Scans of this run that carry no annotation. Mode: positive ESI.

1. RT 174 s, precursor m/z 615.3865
102.075 222
133.092 999
144.084 355
155.106 406
177.122 666
178.122 172
188.114 192
221.150 414
243.128 137
283.179 193
285.035 184
297.180 151
569.336 137
613.362 163

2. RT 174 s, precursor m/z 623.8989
102.072 17
133.093 43
177.120 31
351.973 18
393.990 35
413.998 31
415.993 24
456.008 26
476.013 35
478.013 66
540.031 126
541.033 18
558.042 43
622.058 999

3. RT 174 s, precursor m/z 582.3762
102.072 999
133.094 865
155.104 463
156.015 480
166.090 530
177.117 977
179.115 463
193.090 597
233.080 592
267.130 647
309.191 569
377.754 469
512.570 463
579.843 486

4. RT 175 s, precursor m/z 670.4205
102.071 311
124.087 341
133.092 999
144.082 249
146.098 295
155.105 174
166.095 121
175.102 106
177.119 600
178.119 159
188.111 149
199.132 155
221.146 121
232.134 106

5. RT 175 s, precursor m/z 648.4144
102.074 469
124.087 431
133.091 999
144.082 229
146.098 235
155.105 303
166.095 150
177.121 744
178.118 134
189.053 136
309.198 140
311.201 148
645.372 329
645.870 232

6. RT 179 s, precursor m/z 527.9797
102.070 403
124.085 235
133.088 999
138.036 210
144.078 354
147.039 164
155.103 261
160.049 183
166.092 271
177.115 801
181.068 159
188.102 166
221.144 258
526.300 176

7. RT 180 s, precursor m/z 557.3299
102.070 257
124.082 187
133.088 999
138.033 140
144.079 506
146.095 145
160.049 124
166.093 145
177.114 525
182.061 136
188.105 147
221.141 195
555.313 197
555.646 173

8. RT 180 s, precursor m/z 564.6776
102.069 369
111.072 114
124.083 201
133.088 999
138.034 118
144.078 218
146.095 244
147.040 104
152.060 101
155.101 142
166.091 176
177.113 655
178.117 87
221.138 115

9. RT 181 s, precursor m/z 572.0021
102.070 152
124.081 160
133.087 999
144.079 455
146.094 195
160.048 128
166.092 213
177.114 900
221.142 274
393.212 130
481.268 135
569.988 281
570.319 209
571.994 464

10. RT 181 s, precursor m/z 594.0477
102.072 468
111.078 89
124.085 419
133.091 999
144.085 179
146.101 225
155.108 140
166.098 230
175.101 129
177.120 611
182.064 139
184.082 177
188.113 135
221.150 180

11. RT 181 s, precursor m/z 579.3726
102.073 499
124.084 402
133.068 128
133.092 999
134.097 236
144.084 239
146.103 485
152.072 117
155.106 375
166.099 314
177.120 733
178.121 120
188.111 127
419.242 114

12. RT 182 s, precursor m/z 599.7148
102.073 231
124.086 236
133.091 999
138.038 173
144.084 428
146.100 170
147.040 158
155.107 167
160.050 125
166.098 264
177.119 551
182.065 126
184.081 691
185.089 126

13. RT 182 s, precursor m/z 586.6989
102.073 358
124.088 303
133.092 999
134.099 223
138.037 213
144.083 960
146.100 252
160.052 280
166.095 260
177.120 494
184.082 277
221.146 336
319.130 228
525.307 222

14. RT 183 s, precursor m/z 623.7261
102.072 19
133.089 28
331.963 24
351.971 22
393.984 43
413.988 29
415.985 27
456.001 29
476.005 41
478.003 63
540.022 136
541.027 21
558.033 50
622.048 999

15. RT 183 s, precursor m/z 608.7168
102.071 671
124.084 322
133.090 999
146.100 252
155.099 308
160.054 281
166.097 259
175.097 266
177.116 783
188.106 283
204.081 326
218.107 245
221.141 295
331.189 230

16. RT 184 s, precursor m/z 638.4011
102.074 297
124.085 427
133.091 999
134.098 194
144.079 303
155.103 413
166.093 233
174.075 269
177.117 566
179.107 233
188.107 342
190.125 196
218.104 216
622.047 235

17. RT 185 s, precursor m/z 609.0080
102.067 437
124.077 243
133.081 999
147.031 174
151.058 168
155.094 172
161.040 172
164.071 239
177.103 429
179.103 172
311.173 202
321.159 192
323.138 196
325.877 172

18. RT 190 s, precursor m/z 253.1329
91.051 145
92.053 52
105.065 168
106.072 75
107.081 999
108.084 110
115.956 80
119.081 223
123.073 64
130.142 50
135.075 541
136.077 161
143.054 49
174.081 62

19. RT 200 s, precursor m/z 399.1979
115.957 317
123.040 313
169.063 218
170.062 241
191.952 199
203.024 203
204.031 999
205.035 254
206.029 415
220.025 884
221.029 190
222.022 198
267.991 441
337.202 220

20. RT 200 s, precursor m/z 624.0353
125.991 20
331.956 22
351.961 23
393.970 36
413.978 26
415.972 31
455.988 26
475.994 46
477.990 70
540.006 171
541.003 31
558.018 37
622.029 999
624.035 35

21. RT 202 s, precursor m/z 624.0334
331.953 19
351.962 17
391.972 14
393.969 42
413.975 21
415.972 23
455.985 34
475.992 37
477.988 43
540.006 139
541.006 17
558.015 47
622.029 999
624.037 23

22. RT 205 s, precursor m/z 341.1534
105.071 264
107.086 498
133.064 999
145.035 212
151.073 347
173.135 187
189.019 407
207.032 754
225.042 823
226.048 230
243.052 785
244.065 204
305.193 210
316.119 214

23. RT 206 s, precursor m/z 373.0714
103.057 45
105.070 91
107.085 46
133.065 999
134.069 73
189.023 103
207.032 157
225.042 154
243.052 188
261.119 40
282.070 47
296.107 43
298.111 78
339.079 56

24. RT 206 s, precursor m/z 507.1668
105.070 56
133.064 999
134.069 73
189.022 192
207.031 310
225.042 315
243.053 328
266.171 65
282.069 104
283.071 53
300.079 44
339.089 43
357.098 76
375.108 184

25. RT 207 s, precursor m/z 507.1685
133.065 999
134.069 134
137.099 87
189.021 396
207.033 502
225.042 452
226.042 198
243.054 334
249.088 81
328.075 89
339.094 143
357.100 128
372.077 106
375.111 302

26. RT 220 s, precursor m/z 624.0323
269.934 17
287.948 18
291.938 14
331.957 23
393.970 55
413.972 33
415.971 37
455.986 26
475.994 30
477.987 56
540.005 158
558.018 55
622.030 999
624.034 29

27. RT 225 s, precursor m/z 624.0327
289.942 22
331.951 32
393.967 44
413.977 32
415.973 29
455.988 38
475.994 47
477.992 80
540.006 155
541.009 27
558.016 58
622.030 999
622.139 18
624.034 45

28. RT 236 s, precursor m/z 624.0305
290.931 20
331.952 23
353.956 21
393.971 38
415.974 32
416.961 19
455.986 55
475.994 42
477.991 82
540.005 174
541.006 20
558.014 55
622.029 999
624.033 45

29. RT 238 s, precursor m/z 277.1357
115.096 108
133.058 148
133.910 107
137.094 116
140.985 115
142.979 143
147.075 118
157.044 123
163.072 130
183.914 159
188.965 110
197.052 112
258.066 112
277.137 999

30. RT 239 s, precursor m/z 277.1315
99.966 99
99.982 149
107.082 130
118.919 114
128.077 87
133.066 125
160.025 86
160.992 141
163.064 98
189.021 91
201.087 95
233.096 98
263.111 92
277.130 999

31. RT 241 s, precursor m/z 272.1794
109.100 318
111.078 166
119.082 128
125.093 136
133.065 132
135.079 240
137.092 256
139.073 313
149.128 273
151.145 296
152.149 123
167.138 379
195.133 999
196.138 139

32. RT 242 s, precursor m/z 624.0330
184.073 19
331.954 27
393.971 45
413.977 37
415.973 24
455.986 32
475.995 40
477.989 71
478.988 21
540.008 172
541.010 19
558.018 54
622.030 999
624.029 26

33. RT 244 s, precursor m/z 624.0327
289.945 14
331.955 30
351.961 15
393.968 42
413.977 21
415.972 30
455.986 41
475.990 67
477.988 52
540.005 151
541.008 22
558.019 44
622.031 999
624.031 26

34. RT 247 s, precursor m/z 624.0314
289.943 17
290.927 17
331.954 35
393.970 45
413.979 34
415.972 25
455.986 42
475.993 35
477.986 72
540.007 166
541.003 31
558.018 57
622.029 999
624.034 31

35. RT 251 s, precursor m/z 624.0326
289.944 17
331.953 36
351.959 26
393.970 51
413.977 35
415.971 45
455.988 31
475.992 49
477.991 54
540.005 185
541.009 29
558.012 75
622.030 999
624.034 42

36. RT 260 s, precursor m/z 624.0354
269.938 19
331.954 16
393.969 47
413.976 35
415.976 41
455.987 40
457.985 19
475.991 50
477.988 73
540.006 167
541.008 26
558.017 42
622.028 999
624.032 31

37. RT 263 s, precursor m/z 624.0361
269.940 18
331.953 24
351.960 17
393.970 40
413.977 22
415.970 24
455.987 27
475.993 22
477.988 57
540.004 136
541.011 21
558.015 38
622.030 999
624.036 17

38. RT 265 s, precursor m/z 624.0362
289.942 19
331.955 29
393.969 48
395.966 20
413.982 31
415.972 35
455.985 33
475.993 34
477.988 62
540.005 159
541.009 25
558.014 65
622.030 999
624.032 28

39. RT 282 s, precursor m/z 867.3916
133.065 47
146.100 31
330.057 29
340.154 28
437.193 999
437.277 38
438.194 261
439.207 129
440.202 39
453.184 414
454.187 90
455.188 45
566.238 29
603.531 30

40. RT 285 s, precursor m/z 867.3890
117.062 56
119.085 61
134.068 50
437.194 999
437.270 54
438.196 161
439.218 77
453.188 192
454.188 67
455.181 52
499.046 48
536.850 46
557.817 50
644.003 53

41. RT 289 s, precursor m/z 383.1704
147.116 86
149.911 61
175.015 999
191.140 55
193.024 113
197.006 54
207.030 69
227.047 90
231.079 103
231.133 54
275.068 168
331.131 405
337.178 53
359.254 80

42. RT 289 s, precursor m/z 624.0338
289.945 19
351.964 20
393.971 33
395.966 20
413.977 23
455.987 29
457.977 18
475.993 47
477.991 50
540.007 124
541.008 19
558.014 51
622.031 999
624.038 30

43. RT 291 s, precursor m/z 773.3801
101.062 15
175.015 102
176.018 10
227.046 12
228.055 12
231.078 46
275.066 57
331.132 999
332.133 175
333.140 26
387.194 787
388.197 183
389.199 20
599.259 12

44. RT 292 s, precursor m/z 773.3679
119.086 32
175.011 87
184.067 24
227.040 42
231.076 44
275.062 66
331.126 999
331.168 30
332.129 187
387.186 661
387.250 38
388.188 147
437.187 55
438.186 24

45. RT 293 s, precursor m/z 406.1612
175.013 939
176.016 245
177.019 44
181.100 44
227.044 56
231.075 344
275.065 140
331.125 999
332.129 366
333.128 112
339.989 46
379.121 53
387.186 119
388.188 65

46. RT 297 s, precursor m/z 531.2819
91.056 16
105.073 14
107.087 43
111.046 30
117.071 26
119.088 999
120.091 112
129.057 16
133.067 183
134.070 33
135.082 89
157.104 14
263.131 116
264.135 24

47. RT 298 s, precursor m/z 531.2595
91.052 30
103.051 28
107.083 33
111.042 24
117.067 19
118.083 34
119.083 999
120.086 118
129.051 32
133.061 171
134.066 21
135.076 126
263.120 124
264.121 25

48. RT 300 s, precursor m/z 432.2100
105.063 65
107.079 273
111.035 58
119.078 999
120.081 148
133.056 200
135.071 667
136.076 91
144.015 59
153.020 76
166.027 128
175.031 82
203.007 58
233.058 64

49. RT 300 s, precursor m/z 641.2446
119.077 624
153.021 169
166.028 484
175.033 462
184.061 153
227.062 118
233.059 697
234.064 162
300.090 999
301.097 122
367.122 613
437.164 289
453.120 164
471.137 167

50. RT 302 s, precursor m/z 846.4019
107.080 44
119.080 999
120.083 115
129.047 45
135.074 443
147.059 99
281.125 275
282.127 52
295.102 47
300.098 79
367.132 73
415.192 874
416.196 254
437.174 539

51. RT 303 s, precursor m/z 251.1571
95.049 93
136.929 62
139.035 380
140.036 66
161.061 71
163.103 76
177.084 276
179.068 70
179.102 73
195.097 999
196.097 108
217.112 97
233.147 180
251.158 299

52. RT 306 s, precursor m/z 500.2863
105.073 130
107.088 156
117.072 155
119.088 183
129.057 165
131.088 356
133.104 148
145.104 193
147.121 163
159.120 162
173.136 120
201.167 135
359.265 999
360.267 291

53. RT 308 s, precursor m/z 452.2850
107.089 33
109.105 35
121.104 87
123.121 44
135.119 84
139.114 33
149.136 91
219.212 55
237.224 56
280.265 112
311.264 999
312.266 277
313.268 43
409.183 37

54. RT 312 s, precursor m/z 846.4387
107.084 85
119.085 999
120.089 78
129.055 59
135.080 581
147.063 61
264.128 40
281.136 309
415.209 911
416.210 175
432.232 57
437.191 510
438.197 55
662.617 43

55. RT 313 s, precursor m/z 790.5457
109.099 133
184.072 288
339.288 206
341.301 191
353.287 142
415.208 166
437.189 597
438.192 175
454.164 132
603.521 179
604.517 149
605.542 999
606.545 539
607.553 141

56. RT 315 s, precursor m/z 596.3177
120.092 79
133.063 168
184.073 999
214.936 82
217.127 93
309.175 80
313.172 87
340.114 89
407.335 89
437.191 225
447.137 87
451.230 145
473.282 85
525.079 80

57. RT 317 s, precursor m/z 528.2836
109.100 262
119.085 471
129.052 443
135.078 249
142.025 197
155.103 196
157.083 169
180.133 202
184.073 167
200.134 200
229.139 999
230.148 181
257.169 181
352.146 368

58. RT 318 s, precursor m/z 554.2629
109.099 159
140.069 248
144.040 198
155.105 165
157.048 457
185.079 242
198.149 119
257.135 999
258.141 203
268.162 146
282.266 152
297.157 126
380.133 166
439.195 194

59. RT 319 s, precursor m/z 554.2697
109.097 277
142.027 195
144.043 403
157.048 999
171.066 312
184.077 249
185.080 293
213.111 448
220.163 224
257.137 688
258.135 261
267.160 243
268.166 464
297.170 218

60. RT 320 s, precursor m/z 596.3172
184.073 999
222.087 87
222.104 112
268.092 158
282.109 144
327.101 132
337.270 328
338.278 125
340.122 127
345.162 92
373.138 84
437.198 106
440.202 98
519.414 90

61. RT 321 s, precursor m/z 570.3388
60.921 83
136.926 85
149.148 86
184.072 999
185.078 88
210.088 161
212.162 93
229.137 81
238.080 74
239.092 105
294.070 74
369.190 82
437.190 87
457.175 80

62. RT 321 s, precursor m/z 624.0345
291.940 16
331.955 23
353.956 18
373.966 14
393.969 45
413.974 22
415.971 19
455.987 29
475.994 61
477.988 88
540.006 164
558.015 55
622.029 999
624.033 22

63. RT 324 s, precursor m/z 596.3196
125.099 97
184.074 999
185.073 85
219.180 151
222.091 129
337.272 192
340.112 117
360.409 88
372.076 86
383.068 96
415.144 85
437.185 113
451.242 90
455.693 86

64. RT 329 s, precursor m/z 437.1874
154.933 105
209.962 102
219.095 105
249.194 115
264.267 102
282.949 102
303.126 178
308.976 109
345.956 109
346.874 105
374.253 107
412.188 105
435.275 107
437.190 999

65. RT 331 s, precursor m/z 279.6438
104.110 272
105.069 272
118.921 456
119.082 274
125.001 453
136.930 390
149.023 469
154.943 523
166.062 436
170.911 541
184.070 999
188.925 318
208.928 254
213.949 278

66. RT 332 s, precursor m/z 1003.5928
171.121 25
175.152 20
203.182 40
216.067 23
269.232 26
330.284 32
337.279 35
338.286 21
361.280 999
362.283 240
363.283 50
502.300 161
503.304 65
504.310 23

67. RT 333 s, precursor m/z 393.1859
115.057 80
136.935 122
147.080 112
151.065 85
159.089 84
174.020 84
181.954 89
183.010 88
239.172 84
242.011 95
280.192 83
328.159 96
343.192 89
393.185 999

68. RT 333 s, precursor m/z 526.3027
105.072 133
107.088 65
117.073 107
119.088 132
131.089 163
133.104 114
145.104 132
147.120 85
157.053 113
159.120 87
185.134 58
385.280 999
386.283 315
387.260 94

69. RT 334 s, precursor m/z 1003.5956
184.077 73
337.279 231
338.281 62
361.279 999
362.283 339
363.285 60
385.280 308
386.280 91
387.255 52
478.302 80
484.284 55
502.303 200
503.305 59
526.305 112

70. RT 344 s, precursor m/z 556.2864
109.101 215
144.043 145
155.106 203
157.048 195
171.065 152
180.137 121
185.079 225
199.095 96
213.112 116
228.134 113
257.138 999
258.142 138
278.113 93
380.146 218

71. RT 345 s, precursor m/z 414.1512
105.067 91
109.099 113
119.085 358
120.088 113
133.064 999
134.066 98
135.084 155
154.010 104
163.019 69
175.011 99
313.212 75
337.202 144
347.171 73
373.273 71

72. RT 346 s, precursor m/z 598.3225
166.057 47
184.070 999
185.071 69
222.085 160
224.108 72
239.083 55
268.088 141
282.107 157
283.115 44
327.100 69
339.278 51
340.108 131
438.179 67
440.202 54

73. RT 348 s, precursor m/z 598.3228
124.997 150
163.143 64
184.070 999
185.073 99
189.103 76
222.087 204
282.102 60
284.076 65
313.271 62
327.104 61
339.282 93
340.114 164
341.108 81
440.203 78

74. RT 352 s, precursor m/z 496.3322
104.106 218
105.108 13
124.998 80
166.060 22
184.071 999
185.073 65
186.075 14
258.107 29
313.268 94
314.272 20
478.323 48
479.323 11
496.331 154

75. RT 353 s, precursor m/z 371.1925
119.086 26
143.083 30
147.115 59
175.013 999
176.016 89
183.039 23
193.021 49
229.055 44
231.073 173
232.084 25
259.070 148
315.130 449
316.131 63
371.192 55

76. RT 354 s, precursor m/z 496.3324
104.106 216
105.107 20
124.998 77
166.061 17
184.071 999
185.073 67
186.075 10
258.104 31
313.267 73
314.271 17
419.246 10
478.319 33
479.327 10
496.331 125

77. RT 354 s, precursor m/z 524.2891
97.098 45
104.102 54
107.083 50
109.100 63
117.068 50
135.114 65
184.070 215
185.075 52
265.249 59
339.284 999
340.287 185
352.275 71
385.267 121
387.281 71

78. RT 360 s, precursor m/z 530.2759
103.037 463
105.068 152
119.083 244
131.083 150
133.099 197
145.098 140
157.046 527
171.113 167
203.174 395
225.106 136
269.220 170
330.271 153
389.260 999
390.261 232

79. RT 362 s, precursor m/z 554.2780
105.069 118
107.084 60
117.068 88
119.084 95
129.069 56
131.084 87
143.083 60
145.099 82
159.113 93
184.070 69
354.269 82
413.260 999
414.263 266
415.267 71

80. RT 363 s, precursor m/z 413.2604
106.072 220
119.082 232
123.119 181
133.063 999
135.077 181
151.074 151
184.070 166
195.012 145
259.066 162
315.131 183
332.059 172
337.202 158
344.208 205
347.184 185

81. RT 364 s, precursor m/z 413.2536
105.066 179
107.081 132
132.987 111
133.060 999
136.925 201
143.079 117
163.012 164
184.076 151
210.964 120
223.094 120
240.093 185
315.132 128
337.194 150
343.195 185

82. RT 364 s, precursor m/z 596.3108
96.085 54
124.998 78
146.977 80
184.067 999
185.071 127
222.083 85
239.040 55
268.083 80
271.211 72
307.186 65
339.276 133
340.108 60
535.218 77
594.466 52

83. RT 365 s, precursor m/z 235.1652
95.084 28
103.986 27
107.049 47
117.064 28
135.077 29
136.931 30
163.072 114
177.090 40
179.104 999
180.107 238
191.103 38
219.131 100
220.129 33
235.163 859

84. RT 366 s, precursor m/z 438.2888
105.067 42
133.065 57
142.021 36
155.007 107
184.071 40
266.279 999
267.282 307
284.289 269
285.291 95
364.251 99
365.256 52
385.307 46
420.282 104
438.293 119

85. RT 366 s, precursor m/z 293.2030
107.053 178
122.107 163
131.085 204
179.099 223
191.104 260
203.054 166
211.940 174
219.135 313
235.164 754
256.113 190
264.126 223
272.147 243
273.138 460
281.155 999

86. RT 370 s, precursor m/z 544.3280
104.104 144
140.068 94
146.980 211
184.071 999
268.082 89
337.274 71
339.282 230
340.286 107
361.265 105
429.140 85
485.252 631
486.260 172
487.264 84
544.329 161

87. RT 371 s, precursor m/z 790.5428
184.071 999
191.170 75
265.242 118
267.259 93
339.284 198
341.294 75
354.297 90
421.186 112
603.521 117
604.526 118
605.539 856
606.542 374
607.544 89
787.593 137

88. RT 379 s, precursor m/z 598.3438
184.073 999
185.071 108
231.103 68
235.188 66
256.014 76
267.078 109
268.098 96
301.230 68
313.982 65
325.174 71
339.147 66
339.285 124
444.776 66
524.241 70

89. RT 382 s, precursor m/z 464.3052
123.041 175
136.930 110
173.137 103
199.086 110
222.013 106
227.015 107
252.138 112
258.078 110
289.931 120
292.293 999
293.301 140
309.156 123
310.309 158
446.300 124

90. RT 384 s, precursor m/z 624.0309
269.939 22
289.942 22
331.951 20
351.959 28
393.968 50
413.975 29
415.976 33
455.986 42
475.991 42
477.986 91
540.002 172
558.013 48
622.027 999
624.026 24

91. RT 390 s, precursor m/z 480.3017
155.008 91
254.966 69
265.242 94
308.293 123
309.287 84
339.286 999
340.287 295
340.345 75
341.263 165
342.264 82
395.234 71
405.155 139
411.098 72
426.823 74

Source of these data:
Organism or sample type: Homo sapiens
Mass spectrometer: maXis
Study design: Human gastrointestinal mucosal biopsies and stool were profiled by untargeted LC-MS metabolomics. Aqueous and organic extraction fractions were measured separately.
Method: organic extract, maXis
Material: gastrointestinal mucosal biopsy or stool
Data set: Human dataset
Tags: Human, Gastrointestinal tract
